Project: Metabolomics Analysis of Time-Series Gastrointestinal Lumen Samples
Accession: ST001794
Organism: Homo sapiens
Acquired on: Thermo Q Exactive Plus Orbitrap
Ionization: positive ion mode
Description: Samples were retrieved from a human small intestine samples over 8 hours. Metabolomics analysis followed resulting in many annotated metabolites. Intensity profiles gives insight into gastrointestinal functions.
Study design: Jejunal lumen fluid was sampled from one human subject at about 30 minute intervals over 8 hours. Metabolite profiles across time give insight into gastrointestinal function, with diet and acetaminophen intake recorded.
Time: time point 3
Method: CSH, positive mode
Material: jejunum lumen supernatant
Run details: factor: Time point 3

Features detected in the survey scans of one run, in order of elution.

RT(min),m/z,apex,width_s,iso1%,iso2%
1.54,411.3232,1.5e5,4,-,-
1.54,192.1389,1.5e5,6,-,-
1.54,125.1077,1.3e5,5,-,-
1.54,302.3066,1.2e5,4,-,-
1.54,532.3395,1.2e5,3,-,-
1.54,286.2753,1.1e5,4,-,-
1.55,135.1020,6.7e5,9,-,-
1.55,216.0951,5.5e5,8,-,-
1.55,187.0622,2.1e5,6,-,-
1.55,352.2470,2.1e5,2,-,-
1.55,214.1094,1.9e5,3,-,-
1.55,224.2016,1.7e5,5,-,-
1.55,340.2860,1.6e5,2,-,-
1.55,472.3645,1.4e5,2,-,-
1.55,200.1926,1.3e5,4,-,-
1.55,280.2646,1.3e5,4,-,-
1.56,259.1485,4.9e5,7,-,-
1.56,332.2288,4.0e5,4,-,-
1.56,410.3643,1.9e5,2,-,-
1.56,228.1059,1.6e5,2,-,-
1.56,511.3604,5.6e5,4,-,-
1.56,142.0043,3.4e5,9,-,-
1.56,195.1233,2.9e5,11,-,-
1.56,170.1180,2.7e5,3,-,-
1.56,403.2339,1.9e5,2,-,-
1.57,606.3113,5.5e5,5,54,-
1.57,566.3951,5.0e5,3,-,-
1.57,552.3208,4.2e5,3,-,-
1.57,214.1060,3.6e5,6,-,-
1.57,792.0061,3.4e5,2,-,-
1.57,136.0823,3.0e5,3,-,-
1.58,1326.8642,4.6e5,2,-,-
1.58,525.6684,3.2e5,1,-,-
1.58,1018.6940,3.1e5,3,-,-
1.58,519.0778,2.9e5,1,-,-
1.58,136.0851,1.8e5,2,-,-
1.58,839.0093,1.5e5,2,-,-
1.58,138.1281,1.1e5,5,-,-
1.59,541.3317,6.5e5,4,90,-
1.59,214.1480,5.2e5,11,-,-
1.59,561.3178,3.2e5,3,-,-
1.59,231.1231,1.5e5,2,-,-
1.59,216.0959,5.6e5,3,-,-
1.59,184.0741,4.3e5,3,-,-
1.59,1097.1772,4.1e5,2,-,-
1.59,1062.6802,3.8e5,2,-,-
1.59,839.5098,3.7e5,2,-,-
1.59,625.4566,3.6e5,2,-,-
1.60,1587.0362,7.7e5,4,130,27
1.60,1326.3622,4.0e5,2,-,-
1.60,802.0058,3.6e5,2,-,-
1.60,212.0748,1.9e5,2,-,-
1.61,131.0884,2.4e5,3,-,-
1.61,504.3479,7.9e5,3,-,-
1.61,574.4331,6.9e5,2,-,-
1.62,139.1234,6.8e5,30,-,-
1.62,304.1769,6.8e5,3,-,-
1.62,340.2857,6.8e5,3,-,-
1.62,514.4114,6.5e5,5,-,-
1.62,396.3485,6.1e5,3,-,-
1.62,136.5980,4.6e5,3,-,-
1.62,136.6008,3.0e5,3,-,-
1.63,291.2329,6.8e5,3,-,-
1.63,247.2065,5.6e5,3,-,-
1.63,377.2577,3.5e5,4,-,-
1.63,209.1179,3.4e5,5,-,-
1.64,304.1821,5.9e5,5,-,-
1.64,196.1648,3.5e5,3,-,-
1.64,443.3753,3.8e5,2,-,-
1.64,368.3367,3.7e5,2,-,-
1.64,125.8426,3.6e5,5,-,-
1.65,315.1814,6.6e5,3,-,-
1.65,412.3432,3.5e5,5,-,-
1.66,480.3460,7.6e5,3,-,-
1.66,472.3641,5.7e5,4,-,-
1.66,385.3150,6.1e5,4,-,-
1.67,135.1020,6.8e5,7,-,-
1.67,410.3640,3.6e5,2,-,-
1.68,426.3230,3.2e5,6,-,-
1.69,172.1337,3.0e5,3,-,-
1.70,533.3424,2.5e5,4,-,-
1.70,444.3123,1.8e5,2,-,-
1.70,309.2434,1.7e5,3,-,-
1.71,438.2995,5.7e5,3,27,-
1.71,151.0970,2.0e5,33,-,-
1.72,214.1498,4.2e5,6,-,-
1.72,470.3494,1.7e5,3,-,-
1.72,600.3260,1.6e5,4,-,-
1.72,526.3158,1.2e5,6,-,-
1.72,210.0589,1.2e5,3,-,-
1.73,144.9826,2.9e5,6,-,-
1.73,382.2964,2.7e5,6,-,-
1.73,356.9106,1.7e5,5,-,-
1.73,146.9808,1.4e5,6,-,-
1.73,491.2937,1.4e5,3,-,-
1.73,260.1520,1.1e5,2,-,-
1.74,346.8819,1.0e5,5,-,-
1.75,413.2676,1.2e5,3,-,-
1.75,214.0710,1.7e5,4,-,-
1.77,440.3152,1.9e5,3,-,-
